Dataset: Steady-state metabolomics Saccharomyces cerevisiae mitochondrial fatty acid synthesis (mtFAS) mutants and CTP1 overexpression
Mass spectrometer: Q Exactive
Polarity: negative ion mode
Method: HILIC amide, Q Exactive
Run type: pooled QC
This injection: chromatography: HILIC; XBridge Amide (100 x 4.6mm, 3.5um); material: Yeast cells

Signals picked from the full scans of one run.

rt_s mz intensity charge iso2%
501 154.943 1.3e6 - -
501 326.124 1.3e6 - -
501 203.083 1.3e6 - -
501 283.105 1.2e6 - -
501 230.114 1.2e6 - -
501 99.926 1.2e6 - -
501 369.121 1.1e6 - -
502 122.036 4.0e6 - -
502 72.993 3.9e6 - -
502 93.010 3.8e6 - -
502 134.036 3.8e6 - -
502 120.021 3.7e6 - -
502 109.041 3.4e6 - -
502 124.015 3.0e6 - -
502 108.021 2.8e6 - -
502 91.030 2.8e6 - -
502 116.026 2.4e6 - -
502 147.031 2.3e6 - -
502 92.026 2.2e6 - -
502 99.020 2.1e6 - -
502 98.025 2.0e6 - -
502 107.037 1.9e6 - -
502 136.052 1.8e6 - -
502 145.052 1.8e6 - -
502 95.025 1.8e6 - -
502 107.025 1.6e6 - -
502 118.005 1.6e6 - -
502 124.052 1.4e6 - -
502 146.036 1.3e6 - -
502 97.005 1.1e6 - -
502 123.020 1.1e6 - -
502 110.036 1.1e6 - -
503 90.010 4.5e6 - -
503 114.937 2.5e6 - -
503 120.057 2.3e6 - -
503 132.057 2.1e6 - -
503 157.052 2.0e6 - -
503 171.068 1.7e6 - -
503 194.974 1.7e6 - -
503 118.041 1.6e6 - -
503 148.052 1.5e6 - -
503 121.052 1.4e6 - -
503 95.014 7.5e6 - -
503 72.993 7.4e6 - -
503 223.798 6.8e6 - -
503 135.030 6.0e6 - -
503 149.046 5.6e6 - -
503 129.020 5.5e6 1 -
503 99.009 5.4e6 - -
503 73.029 5.2e6 - -
503 221.800 5.1e6 - -
503 103.004 4.8e6 - -
503 163.025 4.7e6 - -
503 294.119 4.4e6 - -
503 128.036 4.4e6 1 -
503 132.872 4.0e6 - -
503 191.020 4.0e6 - -
503 156.103 3.8e6 - -
503 177.041 3.8e6 - -
503 115.004 3.8e6 - -
503 145.015 3.7e6 - -
503 125.025 3.6e6 - -
503 105.020 3.6e6 - -
503 83.014 3.6e6 - -
503 75.009 3.3e6 - -
503 165.040 3.0e6 - -
503 175.025 2.8e6 - -
503 175.061 2.8e6 - -
503 138.860 2.6e6 - -
503 125.900 2.4e6 - -
503 133.014 2.2e6 - -
503 147.030 2.2e6 - -
503 72.017 2.1e6 - -
503 111.020 2.1e6 - -
503 159.030 2.0e6 - -
503 161.009 2.0e6 - -
503 225.062 2.0e6 - -
503 97.030 1.9e6 - -
503 98.025 1.9e6 - -
503 126.020 1.6e6 - -
503 115.040 1.6e6 - -
503 127.004 1.5e6 - -
503 310.096 1.4e6 - -
503 165.906 1.4e6 - -
503 111.009 1.3e6 - -
503 194.949 1.3e6 - -
503 223.046 1.3e6 - -
503 227.793 1.2e6 - -
503 144.030 1.2e6 - -
503 212.835 1.2e6 - -
503 96.009 1.1e6 - -
503 222.062 1.1e6 - -
503 110.025 1.1e6 - -
503 83.025 2.1e6 - -
504 130.091 8.2e6 - -
504 333.130 7.7e6 1 -
504 164.072 5.8e6 1 -
504 278.981 5.4e6 1 -
504 486.999 5.1e6 1 40
504 484.998 3.2e6 - -
504 484.000 3.1e6 - -
504 481.000 3.0e6 - -
504 219.098 2.8e6 - -
504 486.000 2.1e6 - -
504 353.054 2.0e6 - -
504 482.999 1.7e6 - -
504 220.065 1.7e6 - -
504 158.082 1.5e6 - -
504 533.117 1.3e6 - -
504 214.833 1.3e6 - -
504 464.120 1.2e6 - -
504 463.123 1.2e6 - -
504 326.124 1.2e6 - -
504 120.021 1.6e6 - -
505 215.033 3.4e6 - -
505 165.041 1.8e6 - -
505 217.030 1.2e6 - -
505 134.036 2.2e6 - -
505 116.026 1.4e6 - -
505 237.062 1.4e6 - -
505 122.036 1.3e6 - -
505 120.021 1.2e6 - -
505 357.104 1.2e6 - -
506 164.072 5.2e6 - -
506 215.033 4.9e6 - -
506 128.036 2.4e6 - -
506 165.040 1.7e6 - -
506 175.025 1.3e6 - -
507 85.030 2.4e6 - -
507 215.033 3.6e6 - -
507 128.036 1.8e6 - -
508 85.004 2.6e6 - -
509 131.035 5.5e6 - -
509 106.041 7.9e6 - -
509 83.025 6.6e6 - -
509 177.041 5.9e6 - -
509 99.009 5.6e6 1 -
509 75.009 4.7e6 - -
509 159.030 4.2e6 - -
509 95.014 4.1e6 - -
509 122.036 4.0e6 - -
509 72.993 3.7e6 - -
509 90.010 3.5e6 - -
509 134.036 3.3e6 - -
509 98.025 3.3e6 - -
509 93.010 3.0e6 - -
509 91.030 2.8e6 - -
509 120.021 2.7e6 - -
509 108.021 2.6e6 - -
509 124.015 2.4e6 - -
509 223.046 2.3e6 - -
509 141.019 2.1e6 - -
509 99.020 2.0e6 - -
509 92.026 1.9e6 - -
509 116.026 1.9e6 - -
509 137.036 1.9e6 - -
509 148.052 1.8e6 - -
509 237.062 1.8e6 - -
509 95.025 1.7e6 - -
509 107.025 1.7e6 - -
509 136.052 1.7e6 - -
509 124.052 1.6e6 - -
509 125.036 1.6e6 - -
509 123.020 1.4e6 - -
509 118.041 1.4e6 - -
509 121.041 1.2e6 - -
509 132.057 1.2e6 - -
509 96.009 1.2e6 - -
509 107.037 1.2e6 - -
509 164.047 1.2e6 - -
509 110.036 1.2e6 - -
509 123.902 8.2e6 - -
509 148.044 8.2e6 - -
509 130.091 8.1e6 - -
509 484.000 7.5e6 - -
509 484.998 7.4e6 - -
509 221.800 6.9e6 - -
509 131.091 6.8e6 - -
509 290.088 6.2e6 - -
509 401.075 6.0e6 - -
509 117.929 5.8e6 - -
509 481.000 5.7e6 - -
509 225.796 5.1e6 - -
509 486.000 4.5e6 - -
509 128.036 4.1e6 - -
509 482.999 3.9e6 - -
509 333.130 3.8e6 - -
509 244.119 3.6e6 - -
509 172.098 3.3e6 - -
509 214.109 3.2e6 - -
509 220.065 3.0e6 1 56
509 125.901 3.0e6 - -
509 163.908 2.9e6 - -
509 353.054 2.9e6 - -
509 533.117 2.5e6 - -
509 114.934 2.4e6 - -
509 236.093 2.4e6 - -
509 175.062 2.3e6 - -
509 310.097 2.2e6 - -
509 383.065 2.2e6 - -
509 219.099 2.1e6 - -
509 232.119 2.0e6 - -
509 326.124 2.0e6 - -
509 139.897 2.0e6 - -
509 194.082 1.9e6 - -
509 175.072 1.8e6 - -
509 226.108 1.8e6 - -
509 203.083 1.7e6 - -
509 188.093 1.7e6 - -
509 214.833 1.7e6 - -
509 212.093 1.6e6 - -
509 274.129 1.5e6 - -
509 245.043 1.4e6 - -
509 261.978 1.3e6 - -
509 165.906 1.3e6 - -
509 173.093 1.2e6 - -
510 175.025 3.7e6 - -
510 165.040 2.6e6 - -
510 111.009 1.8e6 - -
510 127.004 1.3e6 - -
510 146.926 1.2e6 - -
510 72.993 8.4e6 - -
510 149.046 6.8e6 - -
510 73.029 6.4e6 - -
510 125.025 4.6e6 - -
510 294.119 4.0e6 - -
510 83.014 4.0e6 - -
510 163.025 4.0e6 - -
510 191.020 3.4e6 - -
510 115.004 3.0e6 - -
510 225.062 2.8e6 - -
510 115.040 2.2e6 - -
510 88.004 2.1e6 - -
510 105.020 2.1e6 - -
510 147.030 2.0e6 - -
510 161.009 1.8e6 - -
510 173.009 1.7e6 - -
510 111.020 1.6e6 - -
510 126.020 1.1e6 - -
511 128.036 2.6e6 - -
511 141.020 1.3e6 - -
511 99.926 1.2e6 - -
512 90.010 4.5e6 - -
512 134.036 2.3e6 - -
512 147.030 2.0e6 - -
512 120.021 1.7e6 - -
512 116.026 1.6e6 - -
512 157.052 1.5e6 - -
512 124.015 1.4e6 - -
512 525.115 1.2e6 - -
512 412.031 1.1e6 - -
512 173.047 1.1e6 - -
512 129.020 8.2e6 - -
512 95.014 8.0e6 - -
512 72.993 5.8e6 - -
512 99.009 5.5e6 - -
512 75.009 4.0e6 - -
512 149.046 4.0e6 - -
512 83.025 3.7e6 - -
512 83.014 3.6e6 - -
512 103.004 3.4e6 - -
512 109.041 3.3e6 - -
512 159.030 2.8e6 - -
512 145.015 2.6e6 - -
512 98.025 2.4e6 - -
512 122.036 2.3e6 - -
512 107.037 2.2e6 - -
512 132.057 2.0e6 - -
512 105.020 2.0e6 - -
512 114.937 2.0e6 - -
512 120.057 1.6e6 - -
512 92.026 1.4e6 - -
512 118.041 1.4e6 - -
512 136.052 1.4e6 - -
512 121.052 1.3e6 - -
512 163.063 1.3e6 - -
512 108.021 1.3e6 - -
512 171.068 1.2e6 - -
512 124.052 1.2e6 - -
512 145.052 1.2e6 - -
514 525.115 1.3e6 - -
515 90.010 3.9e6 - -
515 93.010 2.8e6 - -
515 83.014 2.6e6 - -
515 124.015 2.1e6 - -
515 101.000 1.9e6 - -
515 134.036 2.7e6 - -
515 83.025 4.4e6 - -
515 109.041 4.3e6 - -
515 107.037 4.1e6 - -
515 132.057 3.1e6 - -
515 130.041 2.9e6 - -
515 98.025 2.7e6 - -
515 114.937 2.5e6 - -
515 120.057 2.4e6 - -
515 148.052 2.1e6 - -
515 121.052 1.9e6 - -
515 145.052 1.9e6 1 -
515 157.052 1.8e6 1 -
515 118.041 1.8e6 - -
515 171.068 1.7e6 - -
515 136.052 1.7e6 - -
515 124.052 1.6e6 - -
515 116.026 1.6e6 - -
515 105.046 1.5e6 - -
515 95.025 1.5e6 - -
515 127.004 1.4e6 - -
515 163.063 1.4e6 - -
515 82.030 1.2e6 - -
515 159.068 1.2e6 - -
515 96.009 1.1e6 - -
515 146.036 1.1e6 - -
516 129.020 8.4e6 - -
516 132.868 7.7e6 - -
516 149.046 7.6e6 - -
516 202.109 7.2e6 - -
516 73.029 5.9e6 1 -
516 72.993 5.9e6 - -
516 99.009 5.7e6 1 -
516 292.140 5.5e6 - -
516 177.041 5.1e6 1 9
516 125.025 4.8e6 - -
516 134.865 4.6e6 - -
516 191.020 3.8e6 - -
516 75.009 3.7e6 - -
516 117.020 3.6e6 - -
516 103.004 3.5e6 - -
516 175.025 3.5e6 1 -
516 115.004 3.4e6 - -
516 90.028 3.3e6 - -
516 97.030 3.1e6 - -
516 163.025 3.0e6 - -
516 159.030 2.9e6 1 -
516 101.027 2.8e6 - -
516 147.030 2.8e6 - -
516 225.062 2.8e6 - -
516 366.109 2.4e6 - -
516 105.020 2.3e6 - -
516 102.028 2.2e6 - -
516 115.040 2.1e6 - -
516 360.130 2.1e6 - -
516 136.863 2.0e6 - -
516 88.004 1.9e6 - -
516 111.009 1.9e6 - -
516 133.014 1.7e6 - -
516 222.062 1.6e6 - -
516 207.051 1.6e6 - -
516 173.009 1.3e6 - -
516 99.046 1.3e6 - -
516 157.014 1.2e6 - -
516 237.062 1.1e6 - -
516 114.020 1.1e6 - -
516 310.097 1.1e6 - -
516 101.000 1.9e6 - -
516 223.046 1.6e6 - -
516 111.020 1.5e6 - -
517 83.025 4.0e6 - -
517 122.036 2.4e6 - -
517 120.021 1.8e6 - -
517 92.026 1.5e6 - -
517 108.021 1.4e6 - -
517 107.025 1.3e6 - -
517 99.020 1.3e6 - -
518 145.014 4.2e6 - -
518 174.077 3.5e6 - -
518 123.902 3.1e6 - -
518 135.030 2.7e6 - -
518 105.020 2.3e6 - -
518 221.800 2.0e6 - -
518 225.062 1.9e6 - -
518 161.009 1.8e6 - -
518 175.062 1.3e6 - -
518 366.109 8.5e6 - -
518 202.109 7.8e6 - -
518 424.032 7.5e6 1 4
518 229.048 6.3e6 - -
518 292.140 5.4e6 1 -
518 164.072 4.2e6 - -
518 117.929 2.9e6 - -
518 278.981 2.9e6 1 -
518 148.044 2.8e6 - -
518 360.130 2.5e6 1 -
518 131.091 2.1e6 - -
518 194.082 1.5e6 - -
518 225.796 1.4e6 - -
518 156.067 1.4e6 - -
518 244.119 1.4e6 - -
518 342.119 1.3e6 1 -
518 114.934 1.2e6 - -
518 172.098 1.2e6 - -
518 220.065 1.2e6 - -
518 486.999 4.6e6 1 40
518 401.076 3.8e6 1 -
518 484.999 3.1e6 - -
518 484.000 2.9e6 - -
518 481.000 2.8e6 - -
518 486.000 2.3e6 - -
518 482.999 1.7e6 - -
518 383.065 1.3e6 - -
519 83.025 5.2e6 - -
